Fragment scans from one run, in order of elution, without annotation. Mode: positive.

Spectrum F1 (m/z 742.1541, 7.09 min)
264.268 (248)
278.284 (61)
282.278 (42)
325.272 (21)
339.287 (37)
376.257 (24)
532.540 (22)
544.541 (105)
546.556 (45)
562.556 (401)
580.575 (44)
601.517 (83)
627.535 (40)
724.602 (1000)

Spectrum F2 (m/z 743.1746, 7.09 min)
264.269 (505)
265.273 (108)
278.285 (127)
282.280 (76)
544.543 (155)
545.540 (41)
545.557 (51)
562.554 (470)
563.560 (282)
580.562 (53)
603.531 (101)
628.543 (44)
724.604 (1000)
725.610 (770)

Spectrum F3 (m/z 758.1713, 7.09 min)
184.074 (1000)
185.079 (27)
311.256 (59)
339.286 (47)
560.533 (30)
561.522 (90)
577.566 (53)
578.556 (39)
579.523 (38)
579.541 (29)
595.580 (84)
603.530 (139)
739.620 (62)
740.600 (89)

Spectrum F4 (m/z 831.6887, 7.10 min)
184.073 (197)
467.357 (29)
467.389 (9)
603.531 (445)
633.627 (9)
646.583 (29)
651.636 (12)
744.551 (319)
772.560 (14)
811.596 (9)
813.686 (55)
829.025 (10)
831.688 (1000)

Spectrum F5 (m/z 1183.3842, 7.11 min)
289.151 (96)
937.105 (112)
993.647 (73)
1050.192 (126)
1087.333 (95)
1120.361 (315)
1120.691 (347)
1123.719 (92)
1139.699 (74)
1173.256 (110)
1173.761 (104)
1177.710 (106)
1178.046 (97)
1183.381 (1000)

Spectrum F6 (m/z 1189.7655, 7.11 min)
289.151 (67)
994.150 (58)
1050.686 (64)
1088.001 (87)
1120.693 (95)
1121.027 (362)
1121.362 (143)
1140.035 (63)
1173.757 (75)
1174.261 (80)
1178.373 (96)
1183.717 (179)
1184.051 (1000)
1184.385 (411)

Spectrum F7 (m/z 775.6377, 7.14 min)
184.074 (947)
185.077 (202)
313.274 (371)
314.277 (276)
339.290 (357)
340.293 (320)
577.516 (223)
578.520 (1000)
595.527 (63)
595.580 (49)
596.531 (295)
613.591 (86)
758.584 (41)
773.106 (65)

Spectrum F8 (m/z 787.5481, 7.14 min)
86.098 (23)
125.001 (51)
184.074 (1000)
185.077 (335)
785.074 (107)

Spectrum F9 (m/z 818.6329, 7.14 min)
184.074 (112)
633.579 (1000)
677.545 (35)
760.582 (728)

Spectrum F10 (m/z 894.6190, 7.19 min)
264.269 (97)
265.272 (56)
614.620 (36)
616.629 (66)
632.633 (96)
633.636 (63)
634.638 (177)
709.609 (206)
794.681 (355)
795.681 (50)
796.689 (1000)
812.693 (78)
814.698 (259)
836.611 (89)

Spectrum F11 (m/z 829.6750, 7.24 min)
184.073 (230)
264.265 (8)
632.642 (10)
649.635 (47)
667.637 (7)
667.651 (8)
770.607 (25)
771.564 (9)
771.605 (201)
794.687 (38)
811.676 (46)
812.697 (31)
826.977 (6)
829.672 (1000)

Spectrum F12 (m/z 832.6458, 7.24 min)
184.074 (130)
647.595 (587)
774.597 (1000)

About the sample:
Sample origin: Mus musculus
Method: QTOF positive mode
Material: sciatic nerve
Strain: BKS (C57BLKS/J)
Time: 36 weeks of age
Treatment: control diet
Genotype: wild type
Data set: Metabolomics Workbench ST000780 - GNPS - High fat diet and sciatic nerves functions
